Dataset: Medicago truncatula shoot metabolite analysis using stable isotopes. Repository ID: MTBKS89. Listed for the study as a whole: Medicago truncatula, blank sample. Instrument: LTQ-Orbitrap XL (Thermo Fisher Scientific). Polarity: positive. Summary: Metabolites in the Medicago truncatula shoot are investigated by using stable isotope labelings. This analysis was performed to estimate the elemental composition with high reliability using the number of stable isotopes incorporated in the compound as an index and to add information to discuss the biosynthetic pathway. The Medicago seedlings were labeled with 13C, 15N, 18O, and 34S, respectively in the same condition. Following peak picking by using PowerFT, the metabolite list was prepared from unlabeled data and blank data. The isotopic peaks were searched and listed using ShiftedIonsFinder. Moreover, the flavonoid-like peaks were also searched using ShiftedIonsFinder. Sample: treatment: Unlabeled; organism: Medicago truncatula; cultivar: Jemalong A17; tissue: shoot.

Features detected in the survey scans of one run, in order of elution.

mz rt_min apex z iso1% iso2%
284.171 16.30 1.0e5 - - -
338.076 16.30 1.0e5 - - -
361.111 16.36 2.8e5 1 12 -
321.119 16.36 2.2e5 1 10 -
482.160 16.36 1.2e5 1 21 -
303.108 16.36 1.2e5 - - -
384.187 16.36 9.7e4 - - -
339.129 16.39 2.9e5 1 13 -
400.182 16.39 9.8e4 - - -
228.123 16.42 5.7e5 1 14 -
456.145 16.42 3.1e5 1 19 -
424.255 16.42 2.0e5 1 18 -
231.171 16.48 1.7e5 1 13 -
414.084 16.48 1.7e5 1 18 -
168.055 16.50 4.6e5 2 16 -
261.145 16.50 2.6e5 1 14 -
335.111 16.50 2.4e5 1 13 -
381.107 16.50 2.1e5 1 17 -
370.244 16.50 2.1e5 1 20 -
316.128 16.50 1.4e5 - - -
229.155 16.50 1.3e5 1 13 -
615.285 16.50 1.2e5 - - -
247.129 16.50 1.1e5 - - -
267.134 16.50 1.1e5 - - -
243.134 16.50 1.0e5 - - -
246.098 16.50 9.7e4 - - -
350.066 16.53 1.5e5 - - -
158.962 16.53 1.4e5 - - -
180.063 16.56 1.9e5 1 7 -
140.071 16.56 1.6e5 1 7 -
394.220 16.56 1.5e5 2 40 -
112.076 16.56 1.3e5 - - -
368.156 16.56 1.3e5 1 16 -
532.205 16.56 1.2e5 1 21 -
133.061 16.59 4.3e5 - - -
186.956 16.59 2.7e5 - - -
205.542 16.59 1.0e5 2 16 -
182.985 16.59 9.9e4 - - -
540.202 16.63 1.6e5 1 23 -
342.716 16.63 1.5e5 - - -
337.090 16.63 1.2e5 - - -
353.135 16.66 2.7e5 - - -
348.177 16.66 1.5e5 - - -
428.141 16.66 1.2e5 1 13 -
233.077 16.69 2.0e5 - - -
505.240 16.69 1.4e5 - - -
682.240 16.69 1.4e5 - - -
221.139 16.73 1.2e5 - - -
185.117 16.73 1.0e5 - - -
442.165 16.77 6.4e5 1 19 4
456.144 16.77 3.3e5 1 22 -
228.051 16.77 1.3e5 - - -
354.140 16.80 1.5e5 1 12 -
340.114 16.84 5.8e5 1 15 -
305.077 16.84 4.3e5 1 17 -
323.088 16.84 4.3e5 1 15 -
321.118 16.84 3.7e5 1 16 -
361.111 16.84 3.6e5 1 14 -
303.108 16.84 2.8e5 1 18 -
345.070 16.84 2.4e5 1 13 18
339.129 16.84 1.8e5 1 15 -
216.123 16.84 1.8e5 - - -
302.208 16.84 1.6e5 - - -
453.197 16.84 1.2e5 - - -
384.187 16.84 1.1e5 1 24 -
375.126 16.87 2.2e5 - - -
231.050 16.87 1.2e5 - - -
401.156 16.87 1.0e5 - - -
331.100 16.91 6.3e5 1 12 -
249.061 16.91 4.7e5 1 11 -
354.176 16.91 2.3e5 1 16 -
309.118 16.91 2.2e5 1 13 -
483.209 16.91 1.7e5 - - -
203.555 16.91 1.3e5 2 16 -
215.063 16.91 1.2e5 2 23 -
393.071 16.91 1.1e5 - - -
353.135 16.98 1.5e5 - - -
699.288 16.98 9.7e4 - - -
229.155 17.01 2.5e5 1 11 -
158.003 17.01 2.2e5 - - -
281.100 17.01 1.4e5 - - -
370.171 17.05 3.3e5 1 17 -
291.083 17.05 2.8e5 - - -
231.171 17.05 2.6e5 1 12 -
309.145 17.05 2.1e5 1 13 -
335.134 17.05 1.4e5 - - -
184.003 17.05 1.3e5 - - -
284.207 17.08 6.3e5 1 15 -
102.034 17.08 3.0e5 - - -
239.149 17.08 2.2e5 - - -
336.093 17.08 2.0e5 1 15 -
256.176 17.08 1.2e5 - - -
173.030 17.08 1.2e5 - - -
319.066 17.08 1.2e5 - - -
595.200 17.12 1.3e5 - - -
500.215 17.12 9.6e4 - - -
524.144 17.15 2.5e5 1 21 -
505.240 17.15 1.9e5 1 21 -
253.119 17.15 1.8e5 - - -
551.247 17.15 1.5e5 1 26 -
